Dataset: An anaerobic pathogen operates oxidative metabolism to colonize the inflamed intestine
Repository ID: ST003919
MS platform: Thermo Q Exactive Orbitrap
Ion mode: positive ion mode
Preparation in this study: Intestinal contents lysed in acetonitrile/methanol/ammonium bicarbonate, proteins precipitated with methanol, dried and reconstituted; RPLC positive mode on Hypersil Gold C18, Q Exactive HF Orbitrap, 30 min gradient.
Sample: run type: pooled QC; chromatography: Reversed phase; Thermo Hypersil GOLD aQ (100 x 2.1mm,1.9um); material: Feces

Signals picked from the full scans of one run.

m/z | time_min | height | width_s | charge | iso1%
226.1801 | 13.92 | 4.5e5 | 6 | - | -
76.0394 | 13.92 | 3.2e5 | 56 | - | -
83.0609 | 13.94 | 1.5e6 | 47 | - | -
269.0807 | 13.94 | 1.2e6 | 6 | - | -
87.0808 | 13.94 | 7.0e5 | 28 | - | -
99.0554 | 13.94 | 4.1e5 | 91 | - | -
309.1331 | 13.99 | 4.3e5 | 8 | - | -
305.1747 | 14.02 | 4.4e5 | 8 | 1 | 23
289.2374 | 14.02 | 3.6e5 | 8 | - | -
511.3032 | 14.05 | 6.1e5 | 8 | - | -
181.1224 | 14.05 | 4.9e5 | 6 | - | -
506.3478 | 14.05 | 4.4e5 | 6 | - | -
271.2267 | 14.05 | 3.6e5 | 8 | 1 | 17
391.2841 | 14.07 | 5.1e5 | 6 | 1 | 26
355.2631 | 14.07 | 3.4e5 | 5 | - | -
482.2935 | 14.09 | 1.1e6 | 5 | 1 | 31
299.0914 | 14.09 | 1.0e6 | 8 | - | -
522.2861 | 14.09 | 8.9e5 | 5 | - | -
464.2828 | 14.09 | 6.6e5 | 5 | - | -
106.0863 | 14.09 | 5.4e5 | 20 | - | -
395.2905 | 14.09 | 4.7e5 | 8 | 1 | 24
326.2325 | 14.12 | 8.0e5 | 5 | - | -
412.3056 | 14.12 | 7.5e5 | 5 | 1 | 21
242.2842 | 14.12 | 7.1e5 | 6 | - | -
444.2955 | 14.15 | 4.1e5 | 6 | - | -
394.2256 | 14.17 | 1.1e6 | 8 | 1 | 18
353.2472 | 14.20 | 1.1e6 | 6 | - | -
90.5262 | 14.20 | 7.4e5 | 62 | - | -
464.2828 | 14.20 | 7.3e5 | 5 | - | -
500.3039 | 14.20 | 6.3e5 | 5 | - | -
389.2684 | 14.22 | 1.8e6 | 8 | - | -
371.2579 | 14.22 | 7.4e5 | 6 | 1 | 30
80.0498 | 14.22 | 7.3e5 | 9 | - | -
452.3369 | 14.22 | 5.2e5 | 6 | - | -
73.0648 | 14.22 | 3.6e5 | 50 | - | -
422.2898 | 14.25 | 6.2e5 | 6 | - | -
106.0862 | 14.25 | 5.7e5 | 11 | 1 | 6
515.3152 | 14.25 | 5.4e5 | 4 | 1 | 29
444.2953 | 14.25 | 4.1e5 | 6 | 1 | 29
102.0339 | 14.25 | 4.0e5 | 70 | - | -
837.5481 | 14.27 | 2.4e6 | 5 | 1 | 52
429.2610 | 14.27 | 2.0e6 | 5 | 1 | 25
305.1746 | 14.27 | 1.7e6 | 8 | - | -
355.2629 | 14.27 | 1.6e6 | 6 | 1 | 24
87.0808 | 14.27 | 7.6e5 | 15 | - | -
81.5210 | 14.27 | 5.5e5 | 17 | - | -
110.0199 | 14.27 | 4.6e5 | 58 | - | -
345.1671 | 14.27 | 3.3e5 | 9 | - | -
506.3476 | 14.27 | 3.3e5 | 9 | - | -
116.0705 | 14.27 | 3.1e5 | 89 | - | -
361.2847 | 14.35 | 9.9e5 | 5 | - | -
491.3117 | 14.35 | 3.3e5 | 6 | 1 | 30
553.2940 | 14.40 | 1.4e6 | 4 | - | -
98.5122 | 14.40 | 5.0e5 | 68 | - | -
106.0862 | 14.40 | 4.8e5 | 6 | - | -
235.1692 | 14.40 | 3.3e5 | 6 | - | -
504.3681 | 14.42 | 8.6e5 | 7 | - | -
487.3417 | 14.42 | 5.4e5 | 7 | - | -
205.1587 | 14.42 | 4.9e5 | 7 | - | -
311.2214 | 14.45 | 3.4e5 | 6 | - | -
490.3525 | 14.47 | 1.8e6 | 4 | 1 | 30
426.3212 | 14.47 | 1.6e6 | 9 | - | -
473.3260 | 14.47 | 9.9e5 | 4 | 1 | 36
518.3839 | 14.47 | 7.4e5 | 4 | 1 | 33
106.0862 | 14.47 | 5.0e5 | 14 | - | -
373.2736 | 14.47 | 4.8e5 | 6 | 1 | 23
495.3080 | 14.47 | 3.7e5 | 4 | - | -
550.3408 | 14.47 | 3.2e5 | 12 | - | -
83.0609 | 14.50 | 1.5e6 | 18 | - | -
407.2791 | 14.50 | 9.5e5 | 6 | - | -
80.0498 | 14.50 | 7.3e5 | 21 | - | -
87.0807 | 14.52 | 6.4e5 | 8 | - | -
110.0199 | 14.52 | 4.7e5 | 24 | - | -
81.5210 | 14.52 | 4.5e5 | 8 | - | -
73.0647 | 14.55 | 3.1e5 | 9 | - | -
90.5262 | 14.57 | 7.6e5 | 17 | - | -
423.2739 | 14.60 | 1.2e6 | 5 | - | -
211.1692 | 14.60 | 5.2e5 | 11 | 1 | 14
102.0339 | 14.60 | 4.9e5 | 18 | - | -
193.1588 | 14.60 | 4.5e5 | 11 | 1 | 14
99.0554 | 14.60 | 4.3e5 | 21 | - | -
941.5104 | 14.60 | 3.4e5 | 5 | - | -
81.5210 | 14.63 | 4.7e5 | 12 | - | -
249.2059 | 14.63 | 4.5e5 | 6 | - | -
511.3031 | 14.63 | 4.3e5 | 9 | 1 | 40
80.0498 | 14.65 | 7.7e5 | 14 | - | -
517.3161 | 14.65 | 4.8e5 | 5 | 1 | 35
482.3476 | 14.65 | 3.5e5 | 5 | - | -
113.9636 | 14.65 | 3.0e5 | 39 | - | -
959.5206 | 14.67 | 1.6e6 | 6 | - | -
87.0808 | 14.67 | 7.4e5 | 41 | - | -
98.5122 | 14.67 | 5.2e5 | 8 | - | -
225.1962 | 14.67 | 5.1e5 | 6 | - | -
321.1695 | 14.70 | 6.7e5 | 6 | - | -
424.3055 | 14.73 | 1.2e6 | 8 | - | -
389.2683 | 14.73 | 8.8e5 | 6 | 1 | 26
225.1485 | 14.73 | 3.3e5 | 6 | - | -
272.1855 | 14.80 | 1.7e6 | 6 | 1 | 18
255.1589 | 14.80 | 1.5e6 | 6 | 1 | 14
300.2168 | 14.80 | 8.4e5 | 6 | - | -
441.3725 | 14.80 | 5.6e5 | 6 | - | -
106.0862 | 14.80 | 5.5e5 | 11 | - | -
85.0845 | 14.80 | 5.4e5 | 8 | - | -
423.3620 | 14.80 | 3.7e5 | 6 | - | -
373.2735 | 14.83 | 1.9e6 | 6 | - | -
965.5075 | 14.83 | 1.7e6 | 6 | 1 | 55
104.8339 | 14.83 | 6.3e5 | 6 | - | -
98.5122 | 14.83 | 5.5e5 | 11 | - | -
371.2577 | 14.85 | 5.2e5 | 5 | - | -
235.1692 | 14.88 | 9.8e5 | 5 | - | -
407.2792 | 14.90 | 1.4e6 | 6 | - | -
391.2841 | 14.93 | 2.0e6 | 4 | 1 | 23
83.0608 | 14.93 | 1.9e6 | 30 | - | -
80.0498 | 14.93 | 8.7e5 | 17 | - | -
468.3318 | 14.93 | 5.9e5 | 4 | 1 | 41
110.0199 | 14.93 | 5.7e5 | 13 | - | -
81.5211 | 14.93 | 5.6e5 | 38 | - | -
102.0339 | 14.93 | 4.7e5 | 21 | - | -
454.3526 | 14.95 | 2.1e6 | 4 | 1 | 25
431.2767 | 14.95 | 1.1e6 | 4 | 1 | 35
546.3094 | 14.95 | 7.7e5 | 9 | 1 | 39
134.0812 | 14.95 | 6.4e5 | 81 | - | -
106.5779 | 14.95 | 4.7e5 | 4 | - | -
99.0554 | 14.95 | 4.7e5 | 7 | - | -
516.2547 | 14.95 | 4.5e5 | 9 | - | -
408.3101 | 14.95 | 4.4e5 | 4 | - | -
359.1826 | 14.95 | 4.2e5 | 10 | - | -
382.2586 | 14.95 | 3.3e5 | 6 | - | -
564.3565 | 14.98 | 3.4e5 | 9 | 1 | 38
295.2267 | 14.98 | 3.1e5 | 6 | - | -
348.2743 | 14.98 | 3.1e5 | 7 | - | -
106.0863 | 15.03 | 5.4e5 | 22 | - | -
219.1873 | 15.03 | 4.9e5 | 5 | - | -
489.3208 | 15.03 | 4.4e5 | 6 | - | -
80.0499 | 15.05 | 7.4e5 | 8 | - | -
295.1903 | 15.05 | 6.6e5 | 6 | - | -
277.1797 | 15.05 | 5.5e5 | 6 | - | -
99.0554 | 15.05 | 4.1e5 | 14 | - | -
272.2218 | 15.08 | 6.1e5 | 6 | - | -
548.3252 | 15.10 | 4.5e5 | 6 | 1 | 29
73.0648 | 15.10 | 3.6e5 | 34 | - | -
450.3576 | 15.10 | 3.1e5 | 8 | 1 | 33
357.2785 | 15.16 | 9.8e5 | 6 | 1 | 25
230.2479 | 15.18 | 1.2e6 | 5 | 1 | 14
90.5262 | 15.21 | 8.0e5 | 29 | - | -
317.2685 | 15.23 | 1.0e6 | 9 | - | -
281.2474 | 15.23 | 6.0e5 | 9 | - | -
299.2580 | 15.23 | 5.9e5 | 6 | - | -
102.0339 | 15.23 | 4.5e5 | 9 | - | -
404.2066 | 15.26 | 1.7e6 | 6 | - | -
391.2840 | 15.26 | 1.7e6 | 5 | 1 | 25
432.2379 | 15.26 | 1.2e6 | 6 | - | -
387.1798 | 15.26 | 7.2e5 | 6 | - | -
90.5262 | 15.29 | 7.5e5 | 8 | - | -
85.0845 | 15.29 | 5.3e5 | 12 | - | -
98.5122 | 15.31 | 5.9e5 | 27 | - | -
110.0199 | 15.31 | 5.7e5 | 17 | - | -
102.1278 | 15.31 | 3.7e5 | 62 | - | -
288.2532 | 15.34 | 8.0e5 | 6 | 1 | 15
92.0372 | 15.34 | 5.6e5 | 8 | - | -
501.3210 | 15.36 | 8.0e5 | 6 | - | -
272.2583 | 15.36 | 3.8e5 | 6 | - | -
113.9636 | 15.36 | 3.3e5 | 86 | - | -
258.2064 | 15.41 | 5.6e5 | 6 | - | -
336.1803 | 15.44 | 1.8e6 | 6 | 1 | 19
319.1539 | 15.44 | 1.2e6 | 6 | 1 | 18
364.2115 | 15.44 | 7.9e5 | 6 | - | -
200.2373 | 15.44 | 7.1e5 | 6 | - | -
341.1358 | 15.44 | 5.4e5 | 6 | - | -
488.2754 | 15.46 | 2.6e6 | 6 | 1 | 30
106.0863 | 15.46 | 4.3e5 | 17 | - | -
102.0339 | 15.46 | 4.1e5 | 14 | - | -
510.2575 | 15.46 | 3.4e5 | 4 | - | -
533.3332 | 15.46 | 3.3e5 | 6 | 1 | 36
87.0808 | 15.49 | 7.3e5 | 26 | - | -
92.0372 | 15.49 | 6.5e5 | 15 | - | -
306.1826 | 15.49 | 6.5e5 | 6 | - | -
172.1696 | 15.54 | 9.8e5 | 6 | - | -
90.5262 | 15.54 | 7.8e5 | 17 | - | -
214.2529 | 15.59 | 1.3e6 | 5 | 1 | 17
357.2785 | 15.59 | 6.0e5 | 8 | 1 | 27
311.1851 | 15.59 | 5.2e5 | 6 | 1 | 22
110.0199 | 15.62 | 6.6e5 | 27 | - | -
102.0339 | 15.62 | 5.3e5 | 9 | - | -
327.0079 | 15.62 | 4.5e5 | 6 | - | -
329.0049 | 15.62 | 3.8e5 | 6 | - | -
375.2892 | 15.62 | 3.2e5 | 8 | - | -
315.2529 | 15.64 | 1.2e6 | 6 | - | -
272.2582 | 15.64 | 1.1e6 | 6 | 1 | 15
297.2423 | 15.64 | 7.9e5 | 6 | - | -
85.0846 | 15.64 | 5.0e5 | 14 | - | -
99.0554 | 15.64 | 4.5e5 | 21 | - | -
279.2317 | 15.64 | 3.6e5 | 6 | - | -
337.2348 | 15.64 | 3.1e5 | 6 | - | -
80.0498 | 15.72 | 9.2e5 | 29 | - | -
98.5122 | 15.72 | 5.9e5 | 15 | - | -
87.0808 | 15.75 | 8.3e5 | 4 | - | -
92.0372 | 15.75 | 6.3e5 | 11 | - | -
85.0846 | 15.75 | 4.7e5 | 19 | - | -
235.1692 | 15.75 | 4.1e5 | 6 | 1 | 16
85.0845 | 15.76 | 4.5e5 | 2 | - | -
102.0339 | 15.78 | 4.3e5 | 10 | - | -
90.5262 | 15.79 | 7.5e5 | 8 | - | -
118.0861 | 15.81 | 2.7e6 | 135 | - | -
413.2660 | 15.81 | 2.2e6 | 5 | 1 | 27
373.2735 | 15.81 | 1.2e6 | 5 | 1 | 31
498.2436 | 15.81 | 6.9e5 | 5 | 1 | 26
355.2630 | 15.81 | 5.3e5 | 5 | - | -
81.5210 | 15.81 | 4.6e5 | 36 | - | -
89.5071 | 15.81 | 3.8e5 | 115 | - | -
182.9852 | 15.84 | 3.8e5 | 210 | - | -
74.0600 | 15.84 | 3.1e5 | 40 | - | -
76.0394 | 15.84 | 3.0e5 | 70 | - | -
98.5122 | 15.91 | 5.6e5 | 24 | - | -
90.5262 | 15.93 | 7.4e5 | 6 | - | -
92.0372 | 15.93 | 6.9e5 | 14 | - | -
389.2683 | 15.95 | 1.2e6 | 4 | 1 | 28
102.0339 | 15.95 | 5.1e5 | 22 | - | -
106.0862 | 15.95 | 3.8e5 | 5 | - | -
411.2504 | 15.95 | 3.6e5 | 4 | - | -
448.2175 | 15.97 | 5.8e5 | 6 | - | -
485.3259 | 16.02 | 3.3e5 | 8 | - | -
99.0554 | 16.04 | 4.9e5 | 26 | - | -
106.0862 | 16.04 | 3.8e5 | 7 | - | -
460.2690 | 16.10 | 3.7e5 | 5 | - | -
432.2376 | 16.13 | 6.1e5 | 6 | 1 | 25
315.2528 | 16.13 | 3.1e5 | 6 | - | -
87.0808 | 16.16 | 8.6e5 | 51 | - | -
90.5262 | 16.16 | 7.6e5 | 23 | - | -
256.2269 | 16.16 | 5.2e5 | 9 | 1 | 17
106.0862 | 16.16 | 3.7e5 | 17 | - | -
195.1016 | 16.21 | 4.2e5 | 6 | - | -
227.2005 | 16.23 | 3.7e5 | 6 | 1 | 15
83.0608 | 16.26 | 1.8e6 | 25 | - | -
110.0199 | 16.26 | 6.5e5 | 51 | - | -
330.2636 | 16.26 | 4.9e5 | 7 | 1 | 19
102.1278 | 16.26 | 3.1e5 | 9 | - | -
80.0498 | 16.28 | 1.1e6 | 34 | - | -
92.0372 | 16.28 | 7.8e5 | 17 | - | -
81.5210 | 16.28 | 3.7e5 | 21 | - | -
534.2545 | 16.28 | 3.2e5 | 4 | - | -
198.1853 | 16.30 | 6.7e5 | 6 | - | -
258.2791 | 16.30 | 3.4e5 | 4 | - | -
318.3001 | 16.33 | 8.5e5 | 6 | 1 | 21
107.9668 | 16.33 | 5.3e5 | 34 | - | -
102.0339 | 16.33 | 4.9e5 | 8 | - | -
99.0554 | 16.35 | 4.4e5 | 13 | - | -
277.9219 | 16.35 | 3.7e5 | 45 | - | -
192.9445 | 16.35 | 3.1e5 | 45 | - | -
90.5262 | 16.40 | 7.8e5 | 26 | - | -
288.2532 | 16.43 | 1.3e6 | 5 | 1 | 17
98.5122 | 16.43 | 5.3e5 | 15 | - | -
490.3526 | 16.43 | 4.3e5 | 6 | - | -
371.3266 | 16.45 | 8.7e5 | 6 | 1 | 22
81.5210 | 16.45 | 3.9e5 | 7 | - | -
107.9668 | 16.48 | 5.9e5 | 11 | - | -
102.1278 | 16.48 | 3.4e5 | 9 | - | -
80.0498 | 16.50 | 1.0e6 | 12 | - | -
99.0554 | 16.50 | 4.3e5 | 12 | - | -
307.1879 | 16.50 | 3.4e5 | 15 | 1 | 20
74.0964 | 16.53 | 2.0e6 | 52 | 1 | 5
249.1849 | 16.53 | 1.2e6 | 6 | 1 | 18
92.0372 | 16.53 | 8.1e5 | 13 | - | -
375.2892 | 16.56 | 1.6e6 | 4 | - | -
106.0862 | 16.56 | 3.8e5 | 13 | - | -
452.3368 | 16.56 | 3.3e5 | 4 | - | -
373.2736 | 16.58 | 1.3e6 | 6 | - | -
302.2325 | 16.58 | 1.3e6 | 12 | 1 | 17
330.2637 | 16.58 | 5.4e5 | 15 | - | -
98.5122 | 16.58 | 4.9e5 | 16 | - | -
81.5211 | 16.58 | 4.9e5 | 11 | - | -
228.2686 | 16.58 | 3.5e5 | 6 | - | -
285.2059 | 16.58 | 3.5e5 | 12 | 1 | 19
147.0805 | 16.58 | 3.2e5 | 6 | - | -
426.2613 | 16.63 | 4.6e5 | 9 | - | -
106.0863 | 16.63 | 3.3e5 | 14 | - | -
300.2896 | 16.66 | 7.1e5 | 6 | - | -
244.2271 | 16.66 | 3.2e5 | 6 | - | -
92.0372 | 16.68 | 7.9e5 | 12 | - | -
332.2794 | 16.71 | 6.6e5 | 6 | - | -
99.0555 | 16.74 | 4.7e5 | 16 | - | -
85.0846 | 16.74 | 4.4e5 | 8 | - | -
81.5211 | 16.75 | 3.6e5 | 11 | - | -
203.1432 | 16.77 | 1.2e6 | 6 | 1 | 13
304.2998 | 16.80 | 4.1e5 | 5 | 1 | 28
102.1278 | 16.81 | 4.4e5 | 7 | - | -
258.2791 | 16.83 | 2.6e6 | 4 | 1 | 17
102.0339 | 16.83 | 5.0e5 | 7 | - | -
110.0199 | 16.84 | 6.0e5 | 17 | - | -
107.9668 | 16.84 | 5.7e5 | 10 | - | -
85.0845 | 16.84 | 4.7e5 | 22 | - | -
83.0608 | 16.86 | 1.9e6 | 24 | - | -
302.3053 | 16.91 | 4.5e5 | 5 | 1 | 19
102.0339 | 16.99 | 5.5e5 | 28 | - | -
110.0199 | 16.99 | 5.5e5 | 17 | - | -
102.1278 | 16.99 | 4.1e5 | 18 | - | -
90.5262 | 17.00 | 8.3e5 | 16 | - | -
81.5210 | 17.00 | 3.8e5 | 28 | - | -
87.0808 | 17.01 | 8.3e5 | 45 | - | -
107.9667 | 17.05 | 6.0e5 | 21 | - | -
99.0554 | 17.05 | 4.6e5 | 18 | - | -
74.0600 | 17.05 | 3.7e5 | 13 | - | -
440.2768 | 17.08 | 4.6e5 | 6 | 1 | 19
200.2008 | 17.10 | 2.1e6 | 5 | 1 | 13
495.3079 | 17.10 | 4.2e5 | 5 | - | -
98.5122 | 17.12 | 4.3e5 | 20 | - | -
92.0372 | 17.13 | 8.9e5 | 30 | - | -
483.3444 | 17.13 | 3.9e5 | 4 | 1 | 33
83.0608 | 17.15 | 1.7e6 | 6 | - | -
110.0199 | 17.20 | 5.0e5 | 9 | - | -
80.0498 | 17.23 | 1.2e6 | 46 | - | -
99.0554 | 17.23 | 5.6e5 | 9 | - | -
330.3365 | 17.25 | 4.6e5 | 5 | - | -
193.1588 | 17.28 | 1.8e6 | 8 | 1 | 13
74.0964 | 17.28 | 1.7e6 | 14 | - | -
311.1262 | 17.28 | 8.4e5 | 8 | - | -
440.2771 | 17.28 | 6.2e5 | 6 | - | -
102.1278 | 17.28 | 4.4e5 | 9 | - | -
396.1039 | 17.28 | 3.7e5 | 8 | - | -
87.0808 | 17.30 | 9.0e5 | 28 | - | -
90.5262 | 17.30 | 7.8e5 | 27 | - | -
85.0846 | 17.30 | 4.2e5 | 14 | - | -
99.0554 | 17.38 | 4.5e5 | 7 | - | -
102.0339 | 17.38 | 4.5e5 | 13 | - | -
110.0199 | 17.38 | 4.4e5 | 15 | - | -
81.5210 | 17.38 | 3.5e5 | 6 | - | -
267.1719 | 17.45 | 1.1e6 | 6 | 1 | 13
102.1278 | 17.45 | 4.8e5 | 14 | - | -
92.0372 | 17.53 | 9.5e5 | 24 | - | -
235.1692 | 17.53 | 4.7e5 | 5 | 1 | 14
73.0648 | 17.53 | 3.8e5 | 139 | - | -
90.5262 | 17.56 | 7.8e5 | 5 | - | -
74.0964 | 17.56 | 1.8e6 | 12 | - | -
102.1278 | 17.58 | 4.5e5 | 5 | - | -
107.9668 | 17.59 | 6.4e5 | 22 | - | -
98.5122 | 17.59 | 3.2e5 | 5 | - | -
85.0846 | 17.61 | 4.6e5 | 23 | 1 | 4
362.8993 | 17.61 | 3.3e5 | 85 | - | -
271.1691 | 17.63 | 6.5e5 | 5 | 1 | 20
102.0339 | 17.63 | 5.3e5 | 9 | - | -
81.5211 | 17.63 | 3.7e5 | 25 | - | -
74.0964 | 17.65 | 1.8e6 | 5 | - | -
92.0372 | 17.66 | 1.0e6 | 10 | - | -
98.5122 | 17.66 | 3.8e5 | 16 | - | -
102.1278 | 17.69 | 4.7e5 | 9 | - | -
74.0964 | 17.72 | 2.0e6 | 6 | - | -
99.0554 | 17.72 | 4.7e5 | 8 | - | -
277.9219 | 17.72 | 4.2e5 | 119 | - | -
83.0609 | 17.74 | 2.0e6 | 55 | - | -
80.0498 | 17.74 | 1.4e6 | 31 | - | -
102.0339 | 17.74 | 6.0e5 | 5 | - | -
87.0808 | 17.80 | 7.7e5 | 9 | - | -
295.2268 | 17.80 | 5.2e5 | 9 | 1 | 22
111.0201 | 17.82 | 8.0e5 | 54 | - | -
102.0339 | 17.82 | 5.5e5 | 19 | - | -
192.9445 | 17.85 | 3.5e5 | 212 | - | -
387.2164 | 17.87 | 3.4e5 | 4 | - | -
99.0555 | 17.90 | 5.3e5 | 14 | - | -
102.1278 | 17.90 | 4.8e5 | 9 | - | -
304.2998 | 17.92 | 2.7e6 | 6 | 1 | 23
118.0861 | 17.92 | 2.0e6 | 49 | - | -
454.2925 | 17.92 | 1.4e6 | 6 | - | -
258.2427 | 17.92 | 3.3e5 | 15 | 1 | 20
277.1798 | 17.95 | 3.3e5 | 6 | - | -
74.0964 | 17.97 | 2.2e6 | 18 | - | -
295.2267 | 17.97 | 4.8e5 | 6 | 1 | 22
87.0808 | 18.00 | 8.2e5 | 16 | - | -
480.3083 | 18.00 | 7.6e5 | 6 | 1 | 27
90.5262 | 18.00 | 6.3e5 | 13 | - | -
85.0846 | 18.02 | 3.7e5 | 22 | - | -
98.5122 | 18.02 | 3.2e5 | 126 | - | -
73.0648 | 18.04 | 3.8e5 | 76 | - | -
81.5211 | 18.04 | 3.1e5 | 16 | - | -
496.3395 | 18.07 | 1.0e6 | 5 | 1 | 27
293.0971 | 18.10 | 6.9e5 | 5 | 1 | 21
112.0178 | 18.10 | 3.4e5 | 26 | - | -
92.0372 | 18.12 | 9.5e5 | 12 | - | -
358.3678 | 18.12 | 3.0e5 | 4 | 1 | 19
74.0964 | 18.15 | 2.1e6 | 9 | - | -
110.0199 | 18.17 | 3.3e5 | 32 | - | -
301.1410 | 18.20 | 9.1e5 | 10 | - | -
74.0964 | 18.24 | 2.5e6 | 8 | - | -
99.0555 | 18.24 | 5.4e5 | 13 | - | -
279.1590 | 18.26 | 2.2e6 | 10 | 1 | 18
149.0234 | 18.26 | 8.6e5 | 7 | 1 | 10
87.0808 | 18.26 | 8.3e5 | 18 | - | -
324.2168 | 18.26 | 5.2e5 | 10 | 1 | 19
112.0178 | 18.29 | 4.5e5 | 10 | - | -
81.5211 | 18.29 | 3.5e5 | 13 | - | -
83.0609 | 18.31 | 2.0e6 | 37 | - | -
111.0201 | 18.31 | 1.2e6 | 29 | - | -
92.0372 | 18.31 | 1.0e6 | 12 | - | -
102.0339 | 18.31 | 5.5e5 | 30 | - | -
297.2423 | 18.31 | 3.9e5 | 5 | 1 | 18
74.0964 | 18.33 | 2.4e6 | 8 | - | -
107.9668 | 18.33 | 7.1e5 | 21 | - | -
389.1114 | 18.35 | 8.0e5 | 4 | 1 | 28
411.0936 | 18.35 | 5.4e5 | 4 | - | -
92.0372 | 18.43 | 9.6e5 | 5 | - | -
80.0498 | 18.50 | 1.6e6 | 9 | - | -
